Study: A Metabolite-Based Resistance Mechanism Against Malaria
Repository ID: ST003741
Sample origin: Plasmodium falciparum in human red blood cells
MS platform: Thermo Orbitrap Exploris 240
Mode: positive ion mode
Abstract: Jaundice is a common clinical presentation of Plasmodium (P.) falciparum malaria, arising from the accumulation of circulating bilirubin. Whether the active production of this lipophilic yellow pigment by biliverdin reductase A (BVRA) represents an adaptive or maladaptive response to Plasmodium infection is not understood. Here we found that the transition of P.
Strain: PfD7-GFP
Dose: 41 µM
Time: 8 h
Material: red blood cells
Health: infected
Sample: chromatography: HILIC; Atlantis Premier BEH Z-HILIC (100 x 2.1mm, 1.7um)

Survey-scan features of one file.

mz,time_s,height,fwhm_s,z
721.2875,784,8.7e4,12,-
523.1652,784,8.3e4,8,-
144.9819,784,6.9e4,132,-
647.2303,784,6.0e4,7,-
757.5016,785,2.0e5,7,-
891.1779,785,1.6e5,7,-
567.1656,785,1.1e5,7,-
857.6690,785,1.1e5,5,-
721.2393,785,1.1e5,8,-
896.7046,785,1.1e5,10,-
847.0548,785,1.0e5,6,-
721.1921,785,1.0e5,7,-
799.4747,785,1.0e5,13,-
893.2928,785,9.9e4,10,-
613.1582,785,8.8e4,132,-
721.3829,785,8.2e4,12,-
344.2274,785,7.3e4,177,-
889.8806,785,7.3e4,10,-
842.1109,785,7.2e4,12,-
506.9959,785,6.7e4,10,-
888.2917,785,5.5e4,5,-
116.0704,786,3.9e5,9,-
158.0922,786,3.8e5,7,-
447.2068,786,3.1e5,6,-
180.1354,786,2.7e5,7,-
757.4014,786,2.6e5,13,-
896.6457,786,2.3e5,7,-
843.7226,786,2.1e5,7,-
843.7770,786,1.7e5,5,-
157.1081,786,1.7e5,7,-
188.9574,786,1.6e5,28,-
857.4682,786,1.6e5,10,-
757.1007,786,1.6e5,13,-
797.8418,786,1.6e5,7,-
779.4261,786,1.5e5,7,-
857.2674,786,1.4e5,7,2
799.3171,786,1.4e5,10,-
896.5279,786,1.3e5,7,-
355.2502,786,1.3e5,7,-
846.6097,786,1.3e5,10,2
213.0745,786,1.3e5,10,-
852.4726,786,1.2e5,14,-
182.1358,786,9.8e4,5,-
615.3492,786,8.8e4,25,-
98.0598,786,8.3e4,20,-
840.3323,786,8.2e4,8,-
168.0653,786,7.8e4,49,-
371.2119,786,7.1e4,7,-
714.6415,786,6.3e4,11,-
852.8073,786,6.2e4,6,-
688.6840,786,6.1e4,8,-
838.2203,786,5.9e4,10,-
261.1305,786,5.9e4,20,-
197.1006,787,3.5e5,11,-
130.0973,787,3.1e5,8,-
797.2642,787,3.0e5,7,-
797.3691,787,2.6e5,6,-
757.1508,787,2.2e5,4,-
70.0650,787,2.0e5,7,-
721.1446,787,1.9e5,6,-
846.8320,787,1.9e5,8,-
852.3059,787,1.4e5,7,-
545.1837,787,1.0e5,5,-
896.7642,787,1.0e5,10,-
469.1888,787,9.7e4,7,-
604.9723,787,9.0e4,7,-
112.0868,787,8.8e4,7,-
759.4014,787,8.6e4,19,-
779.7907,787,7.2e4,19,-
799.1060,787,5.7e4,17,-
175.1226,788,5.4e5,7,-
175.1249,788,2.3e5,7,-
757.2012,788,2.1e5,4,-
799.3688,788,1.7e5,8,-
127.0976,788,1.4e5,11,-
798.0524,788,1.1e5,9,-
375.2234,788,1.1e5,7,-
843.8339,788,1.1e5,5,-
175.1277,788,9.9e4,7,-
721.4781,788,9.3e4,7,-
857.1671,788,8.8e4,8,-
188.1153,788,6.9e4,7,-
779.5173,789,1.7e5,6,-
846.6658,789,1.4e5,9,-
510.1588,789,8.9e4,7,-
779.3354,790,6.8e4,7,-
188.1754,791,6.9e4,8,-
415.0361,791,5.9e4,12,-
452.8431,792,6.6e4,13,-
249.0714,793,2.0e5,7,-
392.8816,793,5.5e4,13,-
218.9839,794,1.1e5,53,-
891.2361,794,6.5e4,9,-
802.2103,794,6.4e4,6,-
248.0874,795,7.0e4,10,-
842.8307,795,6.0e4,5,-
142.9478,795,5.9e4,13,-
308.0638,796,1.5e5,7,-
840.3321,796,7.2e4,4,-
796.7901,796,6.3e4,6,-
